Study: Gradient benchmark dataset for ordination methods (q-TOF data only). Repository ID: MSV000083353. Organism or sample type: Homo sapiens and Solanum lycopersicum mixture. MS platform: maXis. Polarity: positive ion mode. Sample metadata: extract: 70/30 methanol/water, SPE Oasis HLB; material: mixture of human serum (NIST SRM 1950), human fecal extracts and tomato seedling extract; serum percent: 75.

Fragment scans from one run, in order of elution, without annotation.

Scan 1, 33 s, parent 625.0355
289.9437:14
331.9538:21
351.9597:14
393.9709:36
413.9761:22
415.9720:20
455.9877:30
457.9834:11
475.9920:33
477.9895:59
478.9889:12
540.0061:148
541.0078:38
558.0164:52
559.0217:12
622.0289:999
623.0323:330

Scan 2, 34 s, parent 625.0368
289.9437:12
331.9556:23
351.9604:14
393.9709:38
413.9770:25
415.9734:22
455.9856:29
475.9942:35
477.9899:56
478.9918:13
540.0061:141
541.0089:37
558.0156:47
559.0198:11
622.0289:999
623.0319:334

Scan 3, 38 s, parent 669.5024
136.0098:39
339.2206:41
455.9766:38
477.9915:85
520.0146:39
540.0088:141
558.0118:61
602.0174:171
622.0289:999
623.0328:228

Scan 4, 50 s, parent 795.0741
174.0514:98
423.3675:44
477.9802:45
520.0145:46
539.9996:64
622.0186:88
643.9367:66
644.0086:999
645.0161:153
711.9158:102
713.9212:56
729.9366:124
730.9749:46
731.9550:47

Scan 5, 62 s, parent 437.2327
195.0876:140
215.0009:67
339.2126:62
437.2368:999

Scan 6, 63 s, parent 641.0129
194.0831:104
453.9910:53
455.9554:67
475.9995:62
478.9453:58
517.9982:85
537.9991:60
539.9958:74
562.0065:170
582.0155:218
584.0247:56
602.0251:999
603.0228:57
604.0132:60
637.9905:110

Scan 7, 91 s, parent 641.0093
171.0712:47
310.9903:52
393.9724:84
416.9496:46
455.9911:84
518.0126:84
540.0088:169
562.0213:77
582.0144:103
601.9425:51
602.0224:999
603.0161:121
619.9497:92

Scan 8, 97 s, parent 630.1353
201.0063:119
219.0186:160
303.0497:530
304.0568:103
324.0190:94
325.0314:91
331.1018:999
341.0017:55
347.0633:57
377.0151:149
378.0236:46
395.0282:126
419.0270:99
485.0441:118
486.0401:52
487.0824:95
503.0538:115
505.0649:54

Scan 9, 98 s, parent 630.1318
158.9936:81
201.0065:134
203.0191:102
219.0179:122
303.0486:999
304.0507:221
324.0237:161
325.0341:267
331.0993:914
341.0078:91
377.0171:383
395.0276:150
396.0328:76
419.0260:126
485.0342:161
487.0776:109
503.0494:143
504.0437:71

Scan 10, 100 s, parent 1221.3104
129.0549:36
302.9894:21
303.0500:999
304.0553:173
305.0557:34
465.1058:178
466.1093:34
607.4523:13
611.1641:36
622.0340:13
633.1426:14

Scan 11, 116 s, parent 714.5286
110.0704:999
141.1001:112
155.0807:137
159.0774:101
169.0976:150
186.1253:274
213.0859:179
225.0956:276
263.1390:739
264.1385:149
310.1398:210
333.1632:183
350.1552:123
351.1700:115
367.1602:95
443.2054:89
464.2208:102
622.0233:102

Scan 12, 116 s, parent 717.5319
110.0706:999
141.1018:155
169.0966:78
186.1238:243
213.0857:226
216.1001:89
225.0999:225
263.1387:921
264.1378:104
280.1410:78
289.1251:79
310.1430:193
350.1435:90
351.1766:126
364.1859:80
382.1842:123
422.2038:90
464.2138:80

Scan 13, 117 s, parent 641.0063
248.9768:71
339.2161:70
373.9591:62
382.2534:59
423.9256:64
455.9919:95
477.9923:82
518.0086:143
538.0020:57
540.0063:63
541.0143:54
582.0159:131
602.0213:999
603.0241:123
619.9559:122
637.9641:113

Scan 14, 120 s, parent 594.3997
145.1041:83
147.1175:104
149.0992:67
159.1186:96
161.1345:179
162.1296:72
255.2083:678
256.2109:230
273.2208:112
313.2163:109
435.2217:70
435.2741:368
436.2776:106
547.3592:81
576.3271:74
576.3873:999
577.3924:382
594.4011:253

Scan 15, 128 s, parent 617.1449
201.0025:46
287.0566:95
308.0252:64
309.0419:56
321.2116:59
331.0985:539
332.0985:106
333.1468:52
335.1691:105
337.1763:54
339.2261:86
393.9691:46
475.9864:55
477.9941:71
540.0024:207
558.0170:63
589.1432:48
617.1510:999

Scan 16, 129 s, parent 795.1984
110.0702:351
235.1171:63
263.1386:999
264.1425:144
283.1380:64
301.1368:62
310.1376:232
311.1346:92
322.1516:70
400.1985:75
421.1763:88
443.2101:98
464.2144:102
492.2197:148
655.2896:69
705.3490:62
711.9275:60
729.9434:77

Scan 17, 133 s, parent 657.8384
110.0724:316
127.0854:257
129.0997:220
155.0803:426
157.0983:207
197.1626:200
213.0864:305
252.1350:200
263.1372:999
264.1451:144
301.1302:183
310.1379:242
400.1947:148
415.2073:176
443.2086:178
464.2211:150
492.2170:142
655.2754:185

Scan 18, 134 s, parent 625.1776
269.9366:11
289.9429:13
329.9574:11
331.9533:22
351.9585:22
393.9696:41
413.9771:21
415.9723:24
455.9870:34
475.9929:38
477.9894:61
478.9891:15
540.0056:148
541.0078:43
558.0182:50
559.0178:13
622.0291:999
623.0320:365

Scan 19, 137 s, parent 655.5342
104.0520:254
110.0719:712
155.0811:255
185.0949:205
187.1080:144
213.0908:389
214.0900:154
235.1190:150
246.0885:197
263.1382:999
264.1387:189
273.1345:147
287.1501:135
310.1363:251
311.1408:139
421.1794:152
464.2127:187
492.2120:183

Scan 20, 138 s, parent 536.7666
84.0814:42
112.0753:300
113.0795:34
124.1108:40
127.0386:31
145.0491:86
147.1182:29
163.1119:41
255.2087:62
414.3367:300
415.3397:123
457.7084:33
461.7414:34
479.1373:63
527.7628:999
528.2657:570
528.7670:200
529.2643:51

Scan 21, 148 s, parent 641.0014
248.9776:44
319.1996:50
337.1972:39
339.2235:53
427.0845:39
455.9800:66
537.9986:38
540.0011:76
542.0078:52
562.0023:75
582.0115:65
602.0202:999
603.0200:138
619.9780:46
622.0324:60
637.9763:50

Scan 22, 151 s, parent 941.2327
136.0578:45
177.0593:54
178.0585:48
313.1200:50
331.0872:71
622.0294:46
639.1972:389
640.1243:49
640.1974:183
641.2052:47
941.2313:999

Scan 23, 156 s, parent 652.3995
156.1031:60
161.0902:59
161.1328:98
165.0892:92
255.2107:403
273.2227:66
435.2775:128
436.2809:62
545.3491:211
556.3713:58
574.3797:213
575.3802:109
592.3847:999
593.3873:427
594.3892:112
602.0159:65
634.3991:104
652.4023:338

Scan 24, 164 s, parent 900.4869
161.1308:270
255.2090:999
287.0489:454
396.2915:270
396.3273:264
414.3302:732
415.3559:332
643.9973:252

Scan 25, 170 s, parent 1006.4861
110.0729:251
155.0836:221
263.1380:999
264.1439:173
310.1412:118
367.2338:366
382.1863:121
395.2283:239
400.1946:320
409.2101:148
418.2022:150
464.2113:279
549.3007:128
563.2831:244
808.8700:235
809.3926:165
809.8829:128
1006.4862:508

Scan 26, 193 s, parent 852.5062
158.9955:19
235.0995:22
258.9808:18
351.0849:19
548.2461:19
578.4113:26
579.4089:26
622.0400:19
850.5147:19
852.5121:999

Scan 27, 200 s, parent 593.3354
98.0296:14
119.0824:13
255.2164:22
271.1469:20
285.1662:25
291.0717:13
301.1594:23
343.1642:999
344.0942:14
344.1735:628
345.1735:140
466.2339:68
467.2401:53
468.2437:71
469.2507:41
590.4050:18
591.3132:92
593.3322:106

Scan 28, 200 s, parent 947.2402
85.0265:62
207.0642:201
208.0654:60
301.0350:237
325.1726:82
337.0856:66
353.0315:87
447.1156:58
479.0994:95
485.0742:145
537.0908:57
603.1168:124
621.1238:273
622.0369:70
639.1340:999
640.1375:351
640.1851:69
641.1537:72

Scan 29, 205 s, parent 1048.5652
136.1390:29
145.0519:40
159.1098:34
217.0801:40
274.0950:37
622.0269:39
662.5379:35
750.5062:34
1045.7686:32
1048.5652:999

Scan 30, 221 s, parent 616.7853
80.0520:321
145.0269:547
161.1181:302
177.0525:999
178.0593:421
253.2038:456
273.2162:501
334.1611:371
337.2045:310
351.9648:501
352.9469:364
360.2203:299
393.9669:440
413.9924:321
540.0062:746
558.0164:475
578.3997:333

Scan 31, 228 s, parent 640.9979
123.9977:81
201.0559:57
337.2058:74
518.0041:63
538.0273:56
602.0239:999
603.0236:54
622.0237:134
637.9849:74

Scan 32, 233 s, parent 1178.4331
126.0544:131
138.0542:114
144.0648:124
161.0930:82
167.0335:104
186.0756:396
189.0867:149
197.0436:125
204.0860:545
217.0823:273
256.0830:71
274.0925:999
275.0948:140
288.1195:94
292.1019:362
366.1402:84
532.1849:68
1097.5939:82

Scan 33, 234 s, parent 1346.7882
126.0543:99
138.0540:104
144.0640:142
167.0322:81
168.0649:83
186.0751:362
189.0862:73
197.0448:55
204.0863:539
205.0924:73
217.0811:112
256.0804:97
274.0915:999
275.0953:116
288.1192:70
292.1019:364
366.1383:126
1097.6017:59

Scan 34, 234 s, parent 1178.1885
126.0545:175
138.0545:159
144.0646:147
161.0915:85
167.0341:113
186.0757:372
189.0868:170
197.0438:120
204.0863:502
215.0550:73
217.0817:285
256.0825:84
274.0922:999
275.0968:118
288.1195:122
292.1028:320
366.1385:78
1097.6033:79

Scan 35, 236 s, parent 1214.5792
126.0547:111
138.0544:82
144.0643:89
167.0334:130
186.0753:203
189.0868:106
197.0450:99
204.0867:306
214.0708:50
217.0821:165
256.0818:78
274.0918:999
275.0951:132
288.1192:79
292.1025:290
366.1388:60
495.1816:56
1097.5985:58

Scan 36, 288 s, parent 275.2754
88.0602:39
88.0742:171
91.0530:41
102.0911:231
106.0853:255
115.0550:45
151.1064:39
180.9561:42
192.9990:39
203.9399:100
212.2380:104
216.9863:41
230.2486:169
231.2531:38
256.2636:999
257.2700:171
275.2773:640

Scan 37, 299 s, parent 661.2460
273.0605:52
280.8319:48
325.1299:56
337.1967:63
552.2065:51
559.2195:251
560.2237:131
561.2217:61
587.2137:139
588.1769:58
588.2067:75
602.0189:57
619.1301:66
619.1826:136
619.2405:999
620.2461:451
621.2451:244
622.2391:53

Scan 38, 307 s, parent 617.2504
285.1201:369
297.1227:776
299.1382:999
300.1143:844
301.1167:212
313.1183:527
339.2295:187
475.9957:380
477.9870:321
525.2050:344
540.0037:775
543.2291:303
558.0187:204
569.2397:194
581.2356:815
598.2372:251
599.2504:566
600.2552:302

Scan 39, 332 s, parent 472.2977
168.8628:46
270.0918:63
397.2726:144
454.2946:77
472.2992:999

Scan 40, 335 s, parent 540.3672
95.0878:42
104.1069:200
105.1083:55
184.0743:999
185.0710:70
258.1039:45
291.1169:43
343.1161:42
364.9530:44
522.3576:63
523.3599:42
540.3644:144

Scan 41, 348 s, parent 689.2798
497.1849:34
540.0056:54
556.1935:58
557.2076:46
558.1943:23
622.0249:32
630.2169:32
631.2437:23
643.2374:25
657.2624:159
658.2629:228
659.2670:210
660.2696:52
661.2771:26
671.2686:121
672.2694:80
673.2767:26
689.2859:999

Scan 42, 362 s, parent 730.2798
199.9752:33
236.0526:21
251.1244:23
330.1267:48
331.1563:64
332.1423:148
333.1515:999
334.1577:174
335.1530:28
335.2644:47
376.1675:43
404.1863:22
405.1979:20
406.1871:50
407.1837:91
408.1885:61
447.3217:22
569.2474:54

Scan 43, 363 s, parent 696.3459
196.1079:72
228.0574:76
261.2219:319
262.2253:81
277.1361:304
293.0540:170
317.1766:70
321.0518:84
347.0938:78
353.2676:62
358.1664:846
358.6704:230
359.1691:57
455.1086:71
537.3030:999
538.3135:84
615.3247:55
696.3497:83

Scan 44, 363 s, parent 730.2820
199.9810:24
215.9671:27
231.9992:26
285.0858:22
330.1344:26
331.1556:60
332.1458:115
333.1517:999
334.1547:168
335.1626:30
335.2621:70
336.2607:25
376.1688:44
406.1767:64
407.1858:81
408.1953:33
429.1696:23
466.2101:23

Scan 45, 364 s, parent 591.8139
104.1064:143
158.9956:81
177.0079:68
184.0733:999
189.0031:111
261.0219:96
275.0488:108
279.0352:131
285.2439:88
291.0414:70
293.0533:218
294.0626:57
297.0508:55
317.1844:115
321.0477:479
450.3074:62
468.3110:148
469.3060:130

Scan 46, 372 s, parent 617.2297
246.9602:219
274.9339:157
277.0981:143
282.9834:150
287.9548:143
300.9864:203
317.1795:526
357.0186:237
375.0273:200
391.2078:172
393.9672:411
413.9780:168
415.9694:200
475.9914:237
477.9883:400
540.0056:999
558.0106:200
617.2386:483

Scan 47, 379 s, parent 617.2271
240.9636:47
246.9597:82
264.9692:284
282.9790:343
283.0189:274
300.9922:218
317.1789:293
318.1836:100
335.1892:113
336.1879:48
337.2716:126
357.0138:50
375.0215:66
391.2152:52
540.0067:112
557.2132:58
599.2173:72
617.2294:999

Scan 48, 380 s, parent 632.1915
205.9882:119
282.9402:73
298.9472:132
330.1226:69
331.1390:145
332.1441:191
333.1526:999
334.1515:360
335.1554:70
335.2599:143
336.2585:69
354.9773:87
363.2473:96
371.9806:334
372.9952:156
374.9850:91
407.1871:121
473.1959:77

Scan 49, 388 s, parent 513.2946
104.1059:422
123.0463:63
146.9820:271
160.9616:46
162.9466:62
164.9863:63
192.9514:52
197.0848:78
301.0279:47
311.1918:90
311.2550:267
333.2385:73
413.2099:89
429.1751:57
447.1800:56
457.2319:999
476.3102:134
511.2587:52

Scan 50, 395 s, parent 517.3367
104.1057:113
111.0780:77
121.1026:107
123.1135:64
133.0843:63
133.1050:119
135.1201:63
146.9844:90
147.1212:117
175.1498:64
180.1851:82
184.0731:999
245.2287:228
263.2362:149
311.2577:72
337.2691:112
457.2256:234
458.2331:76

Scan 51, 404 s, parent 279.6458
86.0967:93
98.9840:78
104.1057:148
112.9908:93
124.9981:457
136.9302:310
154.9418:191
162.9451:107
166.0642:83
172.9517:277
180.9545:151
181.0244:116
184.0742:999
190.9630:138
192.9542:96
198.9665:141
216.9779:206
240.1021:244

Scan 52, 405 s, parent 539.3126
86.0943:44
104.1078:169
123.1184:61
137.1007:44
146.9814:696
149.1306:76
184.0714:150
240.0994:161
319.1927:74
322.9603:54
337.2083:90
337.2733:999
338.2103:47
338.2816:79
359.2489:94
473.2000:67
483.2471:531
484.2484:75

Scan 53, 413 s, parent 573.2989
98.9849:48
104.1074:48
155.0092:142
173.0168:60
177.1699:28
184.0723:139
185.0712:34
185.9021:25
203.0094:29
239.2408:31
261.0357:30
313.1907:25
313.2734:999
314.2754:191
315.2774:61
319.1905:27
393.2263:26
542.3307:28

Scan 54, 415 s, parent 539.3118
104.1067:561
146.9819:176
184.0726:109
216.9792:28
240.0994:60
254.9953:30
319.1943:58
337.2058:94
337.2732:195
338.2067:26
439.2171:36
455.1868:28
473.1971:126
474.1958:30
483.2481:999
484.2550:41
502.3300:165
503.3343:47

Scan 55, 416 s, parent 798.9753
86.0972:42
104.1069:999
105.1096:75
184.0723:208
198.0879:41
240.0980:68
337.2727:73
473.1988:70
483.2481:352
484.2473:58
502.3295:154
509.7779:37
520.3406:93
534.3574:35
539.3191:70
542.3207:216
543.3312:39
558.2867:41

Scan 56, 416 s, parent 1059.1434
104.1065:467
105.1111:24
184.0739:61
198.0877:16
483.2481:486
484.2514:87
502.3283:20
520.3370:110
521.3478:19
534.3524:54
539.3145:21
542.3206:999
543.3247:195
544.3405:68
798.9800:12
799.4793:11
974.5155:16
1059.1591:19

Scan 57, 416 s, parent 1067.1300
104.1067:342
105.1102:39
184.0733:482
185.0746:41
483.2477:65
484.2529:38
502.3272:75
520.3398:999
521.3420:355
522.3487:66
542.3237:115
543.3259:144
544.3380:444
545.3428:202
546.3441:50
697.2445:50
1063.6698:61
1064.6730:71

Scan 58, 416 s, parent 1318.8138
104.1069:999
105.1084:80
184.0739:151
483.2460:102
484.2403:73
520.3362:273
521.3423:112
534.3481:145
542.3209:444
543.3259:111
544.3450:103
545.3334:53
566.3224:86
623.4395:41
974.5626:54
1059.1506:52
1061.6519:69
1062.6639:45

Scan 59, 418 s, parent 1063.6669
104.1068:328
184.0734:553
185.0770:23
258.1069:32
483.2491:83
484.2541:31
502.3296:60
520.3403:973
521.3422:255
522.3425:30
526.3265:42
542.3207:232
543.3197:77
544.3390:999
545.3427:223
546.3522:37
566.3159:22
1063.6725:124

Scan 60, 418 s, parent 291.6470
104.1075:720
105.0682:163
112.9912:250
124.9992:319
130.9991:104
136.9308:310
154.9419:305
162.9488:378
172.9505:342
180.9568:281
184.0733:999
190.9614:180
192.9555:227
198.9682:235
210.9684:199
216.9768:337
228.9779:235
240.0981:103

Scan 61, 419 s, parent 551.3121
104.1074:625
105.1122:90
158.9953:121
177.0085:97
184.0733:999
199.0271:86
240.0985:159
293.0531:130
317.1773:346
318.1880:122
335.1880:117
337.2055:160
343.1937:275
473.2015:147
479.1870:138
502.3237:164
526.3261:168
544.3409:92

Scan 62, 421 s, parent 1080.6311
104.1062:279
184.0715:99
332.1403:39
333.1508:240
334.1486:52
406.1777:94
407.1823:62
507.1840:48
507.2498:588
508.2567:155
509.2484:46
520.3400:48
537.3083:59
544.3425:44
563.2869:41
566.3196:999
567.3235:287
568.3271:91

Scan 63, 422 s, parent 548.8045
86.0970:65
104.1036:130
106.1094:32
125.0005:116
158.9982:47
166.0681:31
177.0053:50
184.0733:999
185.0129:31
185.0793:256
186.0747:101
198.9589:28
273.0718:32
317.1781:151
335.1898:57
503.3224:31
546.3463:80

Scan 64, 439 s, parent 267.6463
104.1059:609
112.9903:310
118.9209:229
124.9991:406
135.9227:231
136.9310:664
154.9435:228
162.9480:523
166.0619:135
172.9514:261
180.9563:374
184.0726:999
190.9648:224
192.9567:160
198.9679:567
210.9665:149
216.9780:575
228.9806:150

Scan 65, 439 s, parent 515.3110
86.0961:30
104.1064:446
146.9815:163
180.9565:29
184.0728:68
198.9660:29
216.9780:43
240.0979:36
313.2731:295
334.9609:34
415.2218:43
419.1880:29
449.1968:32
459.2471:999
460.2521:64
478.2653:40
478.3300:109
479.3324:38

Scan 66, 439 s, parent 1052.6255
104.1064:107
184.0730:268
185.0780:13
478.3295:58
479.3319:20
496.3389:999
497.3424:255
498.3450:41
518.3224:15

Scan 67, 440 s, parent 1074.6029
104.1062:260
105.1118:14
184.0732:224
185.0775:15
239.2375:17
313.2667:16
459.2497:341
460.2504:66
478.3284:55
479.3287:18
496.3388:860
497.3394:186
498.3425:23
518.3204:999
519.3225:295
520.3220:68
539.2856:35
682.3619:14

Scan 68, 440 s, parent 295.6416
104.1040:114
112.9929:84
184.0715:322
184.9280:105
188.9227:171
196.9305:95
202.9432:118
214.9403:307
226.9416:92
231.9300:211
237.9938:606
252.9590:84
256.0037:999
257.0108:108
258.0042:112
270.9648:88
272.9916:221
274.0130:105

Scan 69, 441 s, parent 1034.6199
104.1064:191
105.1086:28
184.0734:308
185.0764:28
419.2407:16
478.3289:46
479.3239:20
496.2332:13
496.3395:999
497.2467:10
497.3436:286
498.3453:34
518.3225:28
673.2341:10
1034.6216:19

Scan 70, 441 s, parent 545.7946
104.1055:129
182.9970:39
184.0363:27
184.0729:999
185.0754:67
186.0724:32
240.9674:30
246.9551:31
258.1110:33
264.9697:55
282.9781:92
300.9878:121
313.2013:38
331.2119:43
369.2312:42
375.0289:28
478.3321:29
496.3406:74

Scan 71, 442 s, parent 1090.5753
104.1060:848
105.1126:118
184.0714:420
185.0734:76
313.2714:56
342.3330:49
459.2461:169
478.3273:215
496.3387:999
497.3400:295
518.3246:280
533.2687:49
534.2929:62
539.2860:250
595.2469:143
596.2458:62
1044.5797:49
1090.5698:263

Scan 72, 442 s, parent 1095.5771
104.1057:317
184.0730:222
190.9989:70
239.2379:286
240.2422:116
313.2733:128
314.2784:63
459.2501:212
460.2525:58
478.3305:67
496.3375:591
497.3435:130
518.3201:472
519.3191:152
539.2870:999
540.2927:253
541.2906:78
1092.5918:43

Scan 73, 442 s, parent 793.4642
104.1084:418
105.1129:62
184.0727:999
185.0765:59
199.0421:33
313.2679:61
314.2811:60
459.2524:104
460.2473:64
478.3257:151
479.3269:43
496.3385:529
497.3428:187
498.3376:34
518.3300:116
519.3265:77
520.3296:29
595.2453:161

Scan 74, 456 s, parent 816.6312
104.1031:53
109.0262:47
123.0410:61
161.1360:48
183.1016:42
230.1619:46
239.2316:46
255.2124:273
256.2143:69
518.3270:43
622.0491:46
649.1912:41
798.6360:51
799.6467:46
816.6335:999
